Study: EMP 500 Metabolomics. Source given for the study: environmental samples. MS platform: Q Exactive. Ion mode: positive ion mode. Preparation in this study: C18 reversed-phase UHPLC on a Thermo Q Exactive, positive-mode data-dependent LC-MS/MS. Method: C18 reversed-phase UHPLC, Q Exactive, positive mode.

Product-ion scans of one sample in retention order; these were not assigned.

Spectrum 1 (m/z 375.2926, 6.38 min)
# > 25 %
375.2928
# 5–25 %
248.1423 361.1957 262.1590 276.1747 360.2687 304.2055 347.1801 222.1283 346.2538 332.2367 290.1902 208.1128 333.1646 318.2221 346.1720
# ≤ 5 %
194.0959 236.1435 223.1339 331.1481 332.1506 359.1782

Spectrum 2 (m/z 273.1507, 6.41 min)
# > 25 %
273.1514
# 5–25 %
258.1279
# ≤ 5 %
232.0699 231.1241

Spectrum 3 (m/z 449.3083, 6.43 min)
# > 25 %
449.3098
# 5–25 %
434.2889 420.2675 406.2537 363.3529 175.9568 374.3624 232.2180

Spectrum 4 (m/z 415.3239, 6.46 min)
# > 25 %
415.3213
# 5–25 %
119.0856 400.3000 386.2834 358.2530
# ≤ 5 %
331.2260 385.2695 290.1897 151.9405 317.2131 373.9721 330.2219 162.9252 401.2241 336.2193 107.1156 127.1325 141.8985 108.1341 155.1248

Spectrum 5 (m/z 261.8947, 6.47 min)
# > 25 %
194.0119 176.0006
# 5–25 %
170.9959 195.0161 232.8069

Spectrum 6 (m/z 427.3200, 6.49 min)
# > 25 %
427.3236
# 5–25 %
412.3007 370.2522 356.2361 384.2690 398.2869
# ≤ 5 %
404.8218 371.9965 309.0829 317.2120 377.8707 183.8319 351.0012 71.0854

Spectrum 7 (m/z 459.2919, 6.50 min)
# > 25 %
459.2920
# 5–25 %
444.2690 243.9257 111.1324 185.9188 53.9113 117.9594 97.9074 80.0243

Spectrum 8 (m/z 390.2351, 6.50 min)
# > 25 %
390.2355
# 5–25 %
375.2118 361.1943 347.1778 149.0230 208.1120 222.1278
# ≤ 5 %
248.1452 374.2027 262.1594 348.1851 80.0574 249.1482 236.1440 166.9102 98.0453

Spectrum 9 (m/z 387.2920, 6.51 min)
# > 25 %
387.2915
# 5–25 %
372.2691 359.1812 260.1444 344.2384 316.2058 288.1758 345.1650 358.2533 330.2206 373.1953
# ≤ 5 %
344.1566 347.6748 54.9410 134.0875 296.1974

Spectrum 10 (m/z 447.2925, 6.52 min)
# > 25 %
447.2921
# 5–25 %
432.2673 149.0239 376.2070
# ≤ 5 %
376.1546 390.2232 404.2379 81.0699 75.8895 187.1120

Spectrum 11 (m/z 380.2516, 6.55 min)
# > 25 %
380.2505
# 5–25 %
337.1954 365.2271 351.2116 323.1802 309.1641
# ≤ 5 %
295.1477 366.2294 324.1841 308.1561 322.1710 297.1620 281.1325 294.1403 255.9737 162.9778 58.0243 53.8924

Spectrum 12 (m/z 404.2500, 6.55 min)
# > 25 %
404.2505 389.2261 375.2113
# 5–25 %
360.2699 361.1946 388.3001 304.2057 236.1425 374.2845 250.1592 264.1771 276.1749 248.1436 222.1282 277.9576 147.8706 292.2069 290.1908 285.1583 375.2915 361.2704 148.0749

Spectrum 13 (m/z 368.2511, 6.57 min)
# > 25 %
368.2510
# 5–25 %
353.2278 325.1947 297.1635 311.1787 339.2086
# ≤ 5 %
283.1473 271.1473 269.1327 352.2112 223.2610 59.9798 353.1880 346.3149 211.9437 70.9920 86.8787 81.0699 61.9785 85.9175

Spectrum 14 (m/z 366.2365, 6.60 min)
# > 25 %
366.2346
# 5–25 %
351.2117 89.0598 337.1936
# ≤ 5 %
295.1471 323.1781 309.1605 188.1732 71.0639

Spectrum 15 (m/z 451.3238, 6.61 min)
# > 25 %
451.3247
# 5–25 %
436.3009 422.2854 89.0594 408.2657 366.2187 135.1682 331.7477

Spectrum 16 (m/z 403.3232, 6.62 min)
# > 25 %
403.3236
# 5–25 %
290.1895 388.3011 276.1743 374.2870 262.1602 304.2054 389.2272 360.2706 318.2211 248.1444 332.2388 222.1266
# ≤ 5 %
361.1918 183.2236 105.0336

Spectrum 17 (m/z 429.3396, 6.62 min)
# > 25 %
429.3369
# 5–25 %
400.2996 358.2531 414.3140 386.2881 372.2745 262.1580 236.1428 323.9316 150.1168
# ≤ 5 %
60.9682

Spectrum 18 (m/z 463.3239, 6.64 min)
# > 25 %
463.3243
# 5–25 %
250.9909 144.0441 234.2285 93.1096

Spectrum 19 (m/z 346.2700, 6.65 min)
# > 25 %
303.2102
# 5–25 %
304.2168 303.1802

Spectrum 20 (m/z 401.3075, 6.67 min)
# > 25 %
401.3081
# 5–25 %
386.2827 372.2712 330.2186
# ≤ 5 %
143.8847 234.7292 300.1691 172.8415 96.9810

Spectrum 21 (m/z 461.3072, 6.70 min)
# > 25 %
461.3071
# 5–25 %
446.2798 119.0855 114.9053 249.8780
# ≤ 5 %
75.8941

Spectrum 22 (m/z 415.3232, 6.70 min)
# > 25 %
415.3235 119.0856
# 5–25 %
400.2965 372.2675 386.2824 316.2057 234.1283 330.2205 387.2074 302.1901 112.1391 203.0751
# ≤ 5 %
166.0094 151.9407 212.0635 127.8834 56.9876

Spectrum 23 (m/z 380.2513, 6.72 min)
# > 25 %
380.2509
# 5–25 %
337.1956 295.1461
# ≤ 5 %
309.1627 351.2118 365.2256 261.1850

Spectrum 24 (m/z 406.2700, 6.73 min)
# > 25 %
406.2643
# 5–25 %
391.2428 236.1434 363.2136 377.2255
# ≤ 5 %
307.1468 222.1279 156.9956 73.0285 63.0582

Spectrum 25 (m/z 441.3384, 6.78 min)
# > 25 %
441.3385
# 5–25 %
342.2220 412.3012 314.1905 272.1450 333.0063 384.2662 398.2852 370.2535 263.9134 379.7497
# ≤ 5 %
169.9576 265.9857 90.9501 113.9956 72.9214 71.9170 71.0315 50.9251

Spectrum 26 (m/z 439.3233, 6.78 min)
# > 25 %
439.3235
# ≤ 5 %
410.2890 286.1017 57.0703

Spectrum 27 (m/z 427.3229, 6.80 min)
# > 25 %
427.3235
# 5–25 %
412.3007
# ≤ 5 %
398.2829 272.1412 259.1358 286.1589 370.2549 258.1286 288.1745 318.0536 73.9100

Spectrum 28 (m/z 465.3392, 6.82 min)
# > 25 %
465.3396
# 5–25 %
352.2069 422.2857 368.2423
# ≤ 5 %
86.9042 57.0701

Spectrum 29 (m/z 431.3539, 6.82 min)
# > 25 %
431.3555
# 5–25 %
119.0857 402.3163 388.2981 304.2068 223.0554 423.0460 301.3261 118.0003 174.8722 346.2541 233.2327 128.9067

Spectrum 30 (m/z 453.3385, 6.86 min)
# > 25 %
453.3398
# 5–25 %
89.0598 438.3148 424.3007 57.0705
# ≤ 5 %
410.2848 382.2513 437.3059 114.0468 225.7399 145.1228 71.8945 245.3035 78.0277 59.0738 59.9740

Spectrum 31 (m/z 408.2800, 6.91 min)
# > 25 %
408.2809
# 5–25 %
393.2595 365.2286 337.1946
# ≤ 5 %
73.0288 86.9694 114.8574

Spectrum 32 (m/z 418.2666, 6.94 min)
# > 25 %
418.2663
# 5–25 %
375.2125 208.1124 62.0362
# ≤ 5 %
99.0633

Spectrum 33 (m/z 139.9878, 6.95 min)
# > 25 %
116.9720
# 5–25 %
139.9879 57.9353 98.9613
# ≤ 5 %
56.0500 117.9802 99.0553

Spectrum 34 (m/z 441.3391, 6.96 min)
# > 25 %
441.3405
# 5–25 %
412.2986 426.3162 272.1440 314.1910 342.2236 202.0326
# ≤ 5 %
77.0331 138.1108 64.9494

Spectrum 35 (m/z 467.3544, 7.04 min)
# > 25 %
467.3545
# 5–25 %
438.3148 424.2966 410.2840 85.1014
# ≤ 5 %
89.0597 188.8992 138.0320 113.1180 73.0639 73.0288

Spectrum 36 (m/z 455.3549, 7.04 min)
# > 25 %
455.3541
# 5–25 %
440.3282 272.1432 279.3043 115.9959 175.1704 109.9627 399.2932
# ≤ 5 %
93.9462 200.8414 66.0143

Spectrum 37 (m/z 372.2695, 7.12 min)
# > 25 %
372.2693
# ≤ 5 %
62.6860 136.2997 77.6869 62.1841

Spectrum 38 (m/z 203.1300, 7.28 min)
# > 25 %
162.0426 203.1294 139.0267
# 5–25 %
162.1032 186.1028 162.9070 121.0162 163.0860 138.0545 90.9761
# ≤ 5 %
97.1147 147.8228 67.9680 54.9274

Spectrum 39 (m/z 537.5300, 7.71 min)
# > 25 %
282.2788 281.2958
# 5–25 %
299.3054 80.9481 283.2825
# ≤ 5 %
197.2158 216.9231 100.9347 273.0274 87.0257

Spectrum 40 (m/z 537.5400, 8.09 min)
# > 25 %
282.2785 281.2944
# 5–25 %
299.3055 283.2819 537.5349
# ≤ 5 %
418.3105 90.9769

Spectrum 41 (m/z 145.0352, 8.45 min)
# > 25 %
84.9598 122.0193 121.9662 102.9703
# 5–25 %
120.9809 62.9295 100.1121
# ≤ 5 %
103.9556 56.9653 97.0076 118.9674 85.9632 116.9719

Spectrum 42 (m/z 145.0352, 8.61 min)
# > 25 %
84.9598 122.0193
# 5–25 %
102.9703 121.9662 120.9809 100.1121
# ≤ 5 %
56.9653 97.0077 99.0441 62.9294 85.9631 118.9675 116.9718 103.9558

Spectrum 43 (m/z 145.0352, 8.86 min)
# > 25 %
84.9598 122.0193
# 5–25 %
102.9703 120.9809 121.9662 99.0441
# ≤ 5 %
100.1120 97.0076 118.9675 56.9652 116.9721 71.0493 127.0388 85.9632

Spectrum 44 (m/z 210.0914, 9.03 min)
# > 25 %
210.0920
# 5–25 %
192.1024 84.9602 151.0391 186.9074
# ≤ 5 %
168.0775 87.0444 150.0663 80.9483 163.9568 122.1433 127.1283 68.8991 50.9511

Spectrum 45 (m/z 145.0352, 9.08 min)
# > 25 %
84.9598 122.0192
# 5–25 %
102.9703 120.9808 99.0440 121.9662
# ≤ 5 %
97.0077 56.9653 100.1121 71.0495 118.9675 127.0391 85.9630

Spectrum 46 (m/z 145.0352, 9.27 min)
# > 25 %
84.9598 122.0193
# 5–25 %
102.9703 120.9809 99.0441
# ≤ 5 %
97.0076 121.9662 100.1121 56.9652 85.9633 127.0390 71.0494

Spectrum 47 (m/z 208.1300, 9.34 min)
# > 25 %
84.9598 149.0596 208.1335 143.9969
# 5–25 %
102.9703 203.9384 184.9091 125.9863
# ≤ 5 %
120.9811 80.9482 184.9684 60.9640

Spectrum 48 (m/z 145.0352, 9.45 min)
# > 25 %
84.9598 122.0193 102.9703
# 5–25 %
120.9809 99.0441
# ≤ 5 %
100.1121 121.9662 97.0077 56.9653 71.0494 85.9634
